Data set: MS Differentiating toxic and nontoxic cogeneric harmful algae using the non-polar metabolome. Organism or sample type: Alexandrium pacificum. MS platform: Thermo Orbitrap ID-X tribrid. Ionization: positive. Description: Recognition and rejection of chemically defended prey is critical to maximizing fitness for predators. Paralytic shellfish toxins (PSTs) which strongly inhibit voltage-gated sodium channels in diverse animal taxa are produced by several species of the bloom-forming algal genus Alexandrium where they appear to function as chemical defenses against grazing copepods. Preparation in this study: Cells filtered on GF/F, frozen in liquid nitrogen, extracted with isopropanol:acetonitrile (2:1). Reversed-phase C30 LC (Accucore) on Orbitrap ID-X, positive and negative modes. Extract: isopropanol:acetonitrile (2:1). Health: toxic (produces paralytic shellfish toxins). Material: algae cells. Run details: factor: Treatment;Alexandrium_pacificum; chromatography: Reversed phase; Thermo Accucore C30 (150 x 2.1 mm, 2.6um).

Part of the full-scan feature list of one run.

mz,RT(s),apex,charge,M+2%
701.476,175,1.2e6,1,-
1000.599,175,8.6e5,1,-
364.357,175,8.4e5,-,-
740.546,175,6.3e5,-,-
612.484,175,1.5e6,1,-
724.551,175,8.7e5,1,-
723.460,175,7.8e5,1,-
640.515,175,6.9e5,1,-
173.449,175,6.2e5,-,-
728.588,176,9.3e5,1,-
780.493,176,8.9e5,1,-
596.489,176,6.8e5,-,-
772.572,176,7.2e5,1,-
958.698,177,1.7e6,1,23
437.435,177,1.1e6,1,-
725.475,177,6.5e5,-,-
796.615,178,3.6e6,1,11
759.661,178,1.1e6,1,-
454.462,178,9.4e5,-,-
414.442,178,9.2e5,1,-
442.473,178,7.9e5,-,-
482.493,178,7.8e5,1,-
846.609,178,2.0e6,1,-
871.620,178,1.7e6,1,19
722.536,178,1.3e6,1,-
767.486,178,1.2e6,1,-
391.366,178,1.2e6,1,-
684.562,178,9.8e5,1,-
624.520,178,8.3e5,1,-
413.421,178,6.9e5,-,-
793.486,179,2.3e6,1,12
699.460,179,1.1e6,-,-
608.598,179,8.2e5,1,-
568.530,179,7.7e5,-,-
552.535,179,6.8e5,1,-
764.583,179,6.1e5,1,-
594.582,179,9.5e5,1,-
791.565,179,8.9e5,1,-
561.451,179,7.2e5,1,-
524.504,180,1.1e6,1,-
706.719,180,1.0e6,1,-
677.478,180,9.3e5,1,-
1611.983,180,7.3e5,1,-
770.557,180,3.0e6,1,13
1607.028,180,1.6e6,1,56
840.562,181,4.3e6,1,17
801.553,181,3.3e6,1,15
790.562,181,1.6e6,-,-
771.588,181,1.3e6,1,-
770.614,181,1.3e6,1,-
751.491,181,1.1e6,-,-
633.452,181,1.1e6,1,-
1007.860,181,8.6e5,1,60
577.446,181,8.4e5,1,-
711.499,181,8.3e5,1,-
831.618,181,8.2e5,-,-
640.536,181,8.1e5,1,35
838.527,181,7.3e5,1,-
752.567,181,7.1e5,1,-
419.316,181,7.0e5,-,-
763.534,181,3.3e6,1,-
774.567,181,1.7e6,1,-
1007.570,181,1.0e6,1,-
714.531,181,7.6e5,1,-
884.604,181,7.4e5,1,-
662.499,182,2.8e6,1,-
621.472,182,1.4e6,1,-
690.531,182,1.4e6,1,-
736.572,182,8.2e5,1,-
508.556,182,8.2e5,1,-
622.504,182,7.3e5,1,-
727.494,183,1.2e6,1,-
756.493,183,1.0e6,1,-
824.531,183,9.8e5,-,-
744.520,183,3.6e6,1,-
828.599,183,1.9e6,1,-
814.598,183,9.4e5,1,-
1525.096,183,8.7e5,1,52
610.525,183,8.6e5,-,-
596.510,183,7.8e5,1,-
753.607,183,6.2e5,1,-
978.615,184,4.2e6,1,15
802.583,184,2.9e6,1,13
772.551,184,2.1e6,1,14
710.557,184,1.3e6,1,-
589.446,184,9.1e5,1,-
712.573,184,8.8e5,-,-
899.584,184,6.7e5,-,-
639.483,184,1.4e6,1,-
683.521,184,8.4e5,1,-
1066.652,185,1.3e6,1,-
749.475,185,1.2e6,1,-
737.472,185,9.2e5,-,-
758.557,185,1.6e6,1,-
793.486,185,1.5e6,1,-
667.455,185,1.4e6,1,-
338.342,185,1.2e6,-,-
752.604,185,1.1e6,-,-
742.583,185,1.1e6,1,-
687.481,185,9.4e5,1,-
766.619,185,6.5e5,-,-
682.525,186,2.4e6,1,-
646.504,186,2.1e6,1,11
751.491,186,1.6e6,1,-
651.460,186,1.6e6,1,-
868.570,186,1.2e6,1,-
674.536,186,1.0e6,1,-
822.609,186,9.8e5,1,-
768.599,186,6.6e5,-,-
708.562,186,3.2e6,1,12
724.534,186,2.4e6,1,-
649.444,186,1.2e6,1,-
713.518,186,1.0e6,1,-
672.520,186,9.3e5,1,-
538.519,186,7.6e5,-,-
764.546,186,6.6e5,1,-
1616.015,187,1.9e6,1,46
627.462,187,1.3e6,1,-
840.543,187,1.0e6,1,-
898.640,187,8.0e5,-,-
768.539,187,6.5e5,-,-
1611.059,188,3.2e6,1,54
670.468,188,2.9e6,1,-
635.467,188,1.7e6,1,-
644.489,188,1.6e6,-,-
740.546,188,1.6e6,1,21
622.423,188,1.5e6,1,38
1439.022,188,1.3e6,1,49
173.449,188,8.5e5,-,-
692.489,188,8.1e5,1,-
760.573,188,7.6e5,-,-
860.625,188,7.2e5,1,-
333.242,188,6.3e5,-,-
826.546,188,1.5e6,1,-
696.520,188,1.2e6,-,-
841.579,188,8.6e5,-,-
698.499,188,7.9e5,-,-
808.573,188,7.3e5,1,-
642.473,188,6.1e5,-,-
699.503,188,6.1e5,-,-
884.625,188,6.0e5,1,-
760.513,189,6.5e5,1,-
610.447,189,3.8e6,1,8
798.588,189,7.0e5,-,-
686.557,190,3.2e6,1,10
587.410,190,1.9e6,1,-
582.546,190,1.4e6,-,-
331.227,190,1.3e6,1,-
649.458,190,8.6e5,-,-
843.502,190,8.2e5,1,-
383.400,190,6.5e5,-,-
722.557,190,4.5e6,1,13
605.420,190,3.1e6,1,8
876.656,190,2.2e6,1,17
730.583,190,1.3e6,1,-
832.593,190,1.3e6,1,-
845.633,190,1.1e6,1,-
830.614,190,1.0e6,-,-
930.646,190,6.6e5,1,-
1028.631,190,6.3e5,1,-
888.635,191,4.1e6,1,22
870.588,191,2.5e6,1,14
598.447,191,1.6e6,1,-
787.464,191,1.2e6,1,-
1386.921,191,9.5e5,1,59
714.531,191,9.1e5,-,-
610.577,191,8.0e5,-,-
1231.815,191,8.0e5,1,41
906.538,191,6.2e5,-,-
664.536,191,2.8e6,1,28
638.499,191,1.1e6,1,-
828.598,191,9.2e5,1,-
797.556,191,8.4e5,1,78
620.489,191,8.3e5,1,-
810.540,191,7.3e5,1,-
976.664,191,6.9e5,1,-
652.624,191,6.7e5,1,-
818.578,192,1.3e6,1,-
478.389,192,6.3e5,1,-
814.583,192,1.7e6,1,-
624.483,192,1.4e6,1,-
611.467,192,8.8e5,1,-
652.515,192,8.4e5,1,-
694.562,192,6.7e5,1,-
912.698,192,6.2e5,1,-
1021.592,193,1.5e6,1,-
812.604,193,1.1e6,1,-
770.557,193,8.7e5,1,-
622.504,193,8.0e5,1,-
738.516,193,7.0e5,1,-
954.615,193,6.5e5,1,-
728.567,194,2.0e6,1,-
856.558,194,6.9e5,1,-
865.322,194,6.2e5,-,-
1744.199,195,2.4e6,1,70
838.619,195,6.4e5,1,-
904.599,195,9.1e5,1,-
788.604,196,1.9e6,1,-
784.557,196,9.8e5,1,-
858.540,196,1.3e6,1,-
1644.168,196,1.2e6,1,-
674.520,197,2.0e6,1,-
868.672,197,1.1e6,1,-
716.546,197,7.8e5,-,-
1525.037,197,7.3e5,1,-
368.389,197,3.0e6,1,-
1544.137,197,1.4e6,1,77
810.528,197,1.4e6,-,-
297.279,197,8.0e5,-,-
710.497,197,6.9e5,1,-
612.462,198,3.6e6,1,14
698.499,198,2.9e6,1,9
1425.006,198,2.7e6,1,45
620.510,198,2.1e6,1,-
465.514,198,1.9e6,1,-
746.557,198,1.6e6,1,-
653.441,198,1.1e6,1,-
173.448,198,9.7e5,-,-
717.550,198,6.2e5,-,-
740.546,199,4.1e6,1,-
845.518,199,2.1e6,1,-
1400.983,199,8.1e5,1,57
884.672,199,7.6e5,1,-
607.436,199,3.2e6,1,10
589.425,199,1.9e6,1,-
754.562,199,1.5e6,1,-
808.524,199,9.7e5,1,-
833.552,199,6.3e5,-,-
716.567,200,3.0e6,1,11
574.447,200,1.4e6,1,-
333.242,200,1.2e6,-,-
600.462,200,9.0e5,1,-
173.449,200,7.8e5,-,-
645.392,200,7.0e5,1,-
640.515,200,2.2e6,1,-
1235.846,200,1.3e6,1,44
636.462,200,1.1e6,1,-
804.598,200,1.1e6,1,-
582.546,200,8.5e5,-,-
816.599,200,8.4e5,1,-
823.568,200,7.8e5,1,-
664.515,200,6.2e5,-,-
736.513,201,2.6e6,1,11
740.531,201,1.4e6,1,-
684.541,201,1.3e6,1,-
762.531,201,1.1e6,1,-
831.618,201,8.7e5,-,-
366.373,201,7.3e5,1,-
447.347,201,3.9e6,1,13
816.562,201,3.2e6,1,-
534.452,201,1.7e6,1,-
668.546,201,1.2e6,1,-
645.470,201,1.2e6,1,-
548.467,201,1.0e6,1,-
492.405,202,3.1e6,1,-
824.646,202,1.8e6,1,-
712.572,202,1.1e6,1,-
821.518,202,6.9e5,1,-
689.496,202,6.7e5,-,-
590.445,202,2.2e6,1,-
469.329,202,1.2e6,1,-
814.583,202,1.2e6,1,16
754.619,202,1.2e6,1,17
436.342,202,8.0e5,-,-
768.635,202,7.9e5,1,-
652.551,202,7.5e5,-,-
806.541,203,3.2e6,1,14
874.619,204,4.4e6,1,21
470.504,204,2.2e6,1,-
865.737,204,1.1e6,1,-
843.755,205,4.3e6,1,-
419.397,205,3.8e6,1,-
442.473,205,3.3e6,1,5
815.805,205,2.5e6,1,19
865.579,205,2.4e6,-,-
798.588,205,2.0e6,-,-
441.453,205,1.9e6,1,-
880.928,205,1.4e6,1,15
1212.213,205,1.1e6,1,40
787.693,205,1.0e6,1,-
746.536,205,1.0e6,-,-
624.520,205,9.5e5,-,-
512.551,205,7.0e5,1,-
859.539,205,1.3e6,1,-
589.483,205,8.5e5,1,-
629.476,205,8.3e5,-,-
748.572,205,6.2e5,1,-
726.567,206,7.7e5,1,-
703.491,206,6.3e5,1,-
616.461,206,2.1e6,1,7
576.483,206,9.8e5,1,-
698.536,206,9.1e5,1,-
863.599,206,7.4e5,1,-
845.762,206,7.0e5,-,-
762.565,206,6.2e5,1,-
628.551,207,1.1e6,1,-
1256.736,207,1.1e6,1,30
866.578,208,4.0e6,1,16
853.579,208,3.1e6,-,-
780.620,208,2.6e6,1,13
631.433,208,2.1e6,1,9
603.460,208,1.5e6,1,-
668.582,208,1.2e6,1,-
547.472,208,9.2e5,1,-
566.551,208,9.1e5,1,-
600.520,208,8.7e5,1,-
682.598,208,7.6e5,1,-
746.536,208,7.4e5,-,-
954.703,208,7.3e5,1,-
627.460,208,6.9e5,1,-
871.533,208,6.7e5,1,-
692.583,208,6.4e5,1,-
842.578,208,6.3e5,-,-
636.629,208,6.2e5,1,-
824.604,208,2.8e6,1,19
609.451,208,1.9e6,1,-
650.535,208,1.4e6,-,-
760.572,208,1.1e6,1,-
698.557,208,8.1e5,1,-
654.509,209,4.1e6,1,12
605.477,209,1.9e6,1,-
718.562,209,1.5e6,1,-
620.489,209,7.2e5,1,-
856.630,209,6.4e5,1,-
638.478,210,4.3e6,1,12
744.520,210,2.5e6,1,-
899.672,210,2.2e6,1,18
655.433,210,2.1e6,1,13
563.467,210,1.9e6,1,-
615.441,210,1.3e6,1,-
587.467,210,6.5e5,1,-
359.258,210,6.1e5,-,-
581.478,210,3.6e6,1,-
572.467,210,3.6e6,1,8
837.584,210,2.6e6,1,17
789.479,210,2.3e6,1,12
835.568,210,2.1e6,1,-
633.451,210,2.1e6,1,8
1585.067,210,2.1e6,1,45
1551.014,210,1.9e6,1,70
812.555,210,1.3e6,1,19
1416.968,210,1.1e6,1,41
1568.041,210,1.0e6,1,68
1585.569,210,8.1e5,2,-
787.523,211,1.5e6,1,-
646.504,211,1.4e6,1,-
813.607,211,1.3e6,-,-
672.520,211,1.2e6,1,-
854.602,211,6.7e5,1,-
766.547,211,2.5e6,1,-
662.478,211,7.1e5,1,-
792.562,212,1.5e6,1,16
716.546,212,1.4e6,1,-
812.544,212,7.8e5,1,-
461.363,212,7.4e5,1,-
852.595,212,6.8e5,-,-
392.288,212,6.3e5,-,-
812.604,212,2.0e6,-,-
674.536,212,1.7e6,1,-
837.584,212,9.5e5,-,-
724.513,212,6.2e5,1,-
930.615,213,1.3e6,1,-
702.567,213,9.7e5,1,-
667.562,213,6.9e5,-,-
744.578,213,6.6e5,1,-
639.498,213,6.6e5,-,-
644.488,213,6.3e5,1,-
851.599,213,6.3e5,-,-
736.594,215,1.6e6,1,-
1099.639,215,8.5e5,1,-
173.448,215,1.3e6,-,-
588.462,215,1.2e6,-,-
807.574,216,4.4e6,1,17
762.528,216,2.1e6,1,-
750.528,216,1.6e6,-,-
609.451,216,1.2e6,-,-
956.631,216,8.8e5,-,-
615.481,216,8.4e5,-,-
842.578,216,7.6e5,1,-
608.488,216,7.3e5,-,-
614.478,216,1.2e6,-,-
770.593,216,8.4e5,1,-
900.560,217,4.0e6,1,16
700.551,217,1.6e6,-,-
173.449,217,1.5e6,-,-
610.455,217,1.0e6,-,-
788.544,217,6.8e5,-,-
631.433,217,2.9e6,1,-
655.493,217,1.0e6,-,-
335.258,217,8.6e5,-,-
654.509,218,2.7e6,1,-
677.475,218,6.1e5,-,-
889.576,218,1.5e6,1,-
747.502,218,1.2e6,1,-
1495.085,218,1.1e6,1,69
774.550,218,8.7e5,-,-
591.441,218,7.9e5,-,-
840.635,219,4.3e6,1,16
553.390,219,3.7e6,1,-
748.549,219,1.8e6,1,31
